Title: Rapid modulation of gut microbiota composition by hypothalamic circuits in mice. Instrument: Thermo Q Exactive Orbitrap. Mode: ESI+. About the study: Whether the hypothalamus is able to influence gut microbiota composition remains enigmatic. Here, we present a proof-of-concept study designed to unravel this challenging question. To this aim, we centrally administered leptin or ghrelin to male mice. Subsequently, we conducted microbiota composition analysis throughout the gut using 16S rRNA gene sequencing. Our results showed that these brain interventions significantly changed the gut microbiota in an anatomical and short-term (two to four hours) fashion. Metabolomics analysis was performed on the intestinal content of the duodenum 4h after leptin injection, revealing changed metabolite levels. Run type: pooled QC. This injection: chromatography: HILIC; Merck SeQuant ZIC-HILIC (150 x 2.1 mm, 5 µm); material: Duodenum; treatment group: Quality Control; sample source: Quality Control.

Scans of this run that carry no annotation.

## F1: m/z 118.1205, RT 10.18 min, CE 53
m/z, relative abundance
58.0655, 100
59.0733, 43
72.0809, 14

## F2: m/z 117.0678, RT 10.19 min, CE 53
m/z, relative abundance
70.0653, 28
71.0686, 100

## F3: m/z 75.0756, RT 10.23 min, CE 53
m/z, relative abundance
70.4780, 1
73.0599, 2
75.0757, 100

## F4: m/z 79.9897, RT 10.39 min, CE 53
m/z, relative abundance
53.0220, 100
61.7553, 78
71.3838, 84

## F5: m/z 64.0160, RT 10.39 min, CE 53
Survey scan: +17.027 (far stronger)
m/z, relative abundance
52.7041, 30
64.0183, 100

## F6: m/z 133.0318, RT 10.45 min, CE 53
m/z, relative abundance
61.0109, 9
70.0733, 6
86.0965, 22
87.0263, 10
87.0998, 100
133.0319, 5

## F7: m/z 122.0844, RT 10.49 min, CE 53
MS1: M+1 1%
m/z, relative abundance
75.0757, 100
105.0700, 5
122.0845, 19

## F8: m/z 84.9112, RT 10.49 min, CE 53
m/z, relative abundance
84.9113, 100

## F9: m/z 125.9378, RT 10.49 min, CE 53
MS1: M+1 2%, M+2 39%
m/z, relative abundance
84.9114, 100

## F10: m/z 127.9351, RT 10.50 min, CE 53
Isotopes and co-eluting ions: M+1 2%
m/z, relative abundance
86.9087, 100

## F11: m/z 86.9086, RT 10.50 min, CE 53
m/z, relative abundance
86.9087, 100

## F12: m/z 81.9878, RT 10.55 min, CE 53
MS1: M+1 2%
m/z, relative abundance
54.0340, 49
55.0376, 100
62.9128, 37

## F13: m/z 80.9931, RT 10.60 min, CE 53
m/z, relative abundance
53.9979, 41
54.0342, 100

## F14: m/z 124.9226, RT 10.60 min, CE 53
m/z, relative abundance
50.0567, 42
56.0498, 55
76.0650, 42
80.0496, 55
86.9838, 43
92.0012, 100
97.0761, 53
98.0435, 45
107.0605, 94

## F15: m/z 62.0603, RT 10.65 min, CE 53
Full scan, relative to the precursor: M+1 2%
m/z, relative abundance
50.0028, 1
59.5823, 1
62.0603, 100

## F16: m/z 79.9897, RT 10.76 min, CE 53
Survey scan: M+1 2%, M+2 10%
m/z, relative abundance
51.0965, 100
51.4447, 91
54.2547, 99
73.5539, 91
75.1835, 96

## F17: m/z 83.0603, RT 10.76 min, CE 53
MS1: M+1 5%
m/z, relative abundance
70.8357, 100

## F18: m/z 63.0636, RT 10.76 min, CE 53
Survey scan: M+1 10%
m/z, relative abundance
63.0573, 17
63.0637, 100

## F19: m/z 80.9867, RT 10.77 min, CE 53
m/z, relative abundance
53.0390, 4
53.9979, 42
54.0342, 100

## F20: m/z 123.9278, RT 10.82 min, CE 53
m/z, relative abundance
59.0680, 32
61.0647, 6
77.0913, 100
83.0490, 5

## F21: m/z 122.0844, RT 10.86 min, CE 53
m/z, relative abundance
75.0757, 100
105.0700, 6
122.0845, 18

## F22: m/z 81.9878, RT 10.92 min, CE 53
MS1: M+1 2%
m/z, relative abundance
53.9979, 36
54.0343, 30
55.0375, 100

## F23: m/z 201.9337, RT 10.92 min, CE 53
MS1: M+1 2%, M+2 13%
m/z, relative abundance
67.0174, 5
73.1066, 5
201.9339, 100

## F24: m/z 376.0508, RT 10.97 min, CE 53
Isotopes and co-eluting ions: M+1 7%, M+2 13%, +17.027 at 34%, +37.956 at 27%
m/z, relative abundance
108.0115, 13
126.0221, 100
251.0368, 36

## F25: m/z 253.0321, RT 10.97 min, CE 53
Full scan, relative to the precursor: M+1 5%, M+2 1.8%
m/z, relative abundance
108.0115, 13
110.0075, 10
126.0221, 100
128.0179, 86

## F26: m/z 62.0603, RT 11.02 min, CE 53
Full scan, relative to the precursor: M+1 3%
m/z, relative abundance
52.3569, 2
54.5135, 2
58.2979, 2
62.0604, 100

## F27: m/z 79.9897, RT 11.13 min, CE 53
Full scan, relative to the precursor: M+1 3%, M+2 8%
m/z, relative abundance
53.8669, 100
54.6302, 92
58.7993, 82
59.7406, 87
61.2199, 95
61.6241, 89

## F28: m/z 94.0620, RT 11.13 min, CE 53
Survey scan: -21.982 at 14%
m/z, relative abundance
52.0185, 20
53.0262, 15
94.0618, 100

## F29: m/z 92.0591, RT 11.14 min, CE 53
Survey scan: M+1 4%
m/z, relative abundance
51.6944, 34
52.0185, 65
60.4322, 45
62.6297, 44
92.0595, 100

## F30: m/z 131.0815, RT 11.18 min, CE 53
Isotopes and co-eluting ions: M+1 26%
m/z, relative abundance
90.0550, 100

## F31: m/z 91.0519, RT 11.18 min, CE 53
m/z, relative abundance
73.0842, 100
91.0525, 45

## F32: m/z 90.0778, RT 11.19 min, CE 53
m/z, relative abundance
70.0649, 23
72.0809, 100

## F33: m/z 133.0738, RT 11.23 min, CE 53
m/z, relative abundance
87.0999, 4
88.0588, 4
90.0551, 56
91.0583, 100

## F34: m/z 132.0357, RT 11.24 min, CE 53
m/z, relative abundance
87.0554, 5
90.0551, 100

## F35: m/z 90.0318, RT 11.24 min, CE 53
m/z, relative abundance
65.0823, 10
70.0653, 15
72.0810, 100

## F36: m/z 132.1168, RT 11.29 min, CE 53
m/z, relative abundance
87.0554, 4
90.0551, 100

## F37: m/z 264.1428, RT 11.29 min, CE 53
m/z, relative abundance
90.0551, 47
91.0583, 21
132.0770, 100
133.0811, 72

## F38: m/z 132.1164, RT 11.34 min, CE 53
m/z, relative abundance
87.0554, 5
90.0551, 100

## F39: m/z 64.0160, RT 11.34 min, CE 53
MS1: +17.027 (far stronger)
m/z, relative abundance
64.0187, 100

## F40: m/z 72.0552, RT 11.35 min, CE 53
m/z, relative abundance
55.0546, 99
56.0498, 34
57.0576, 100
70.0652, 26
70.3286, 14
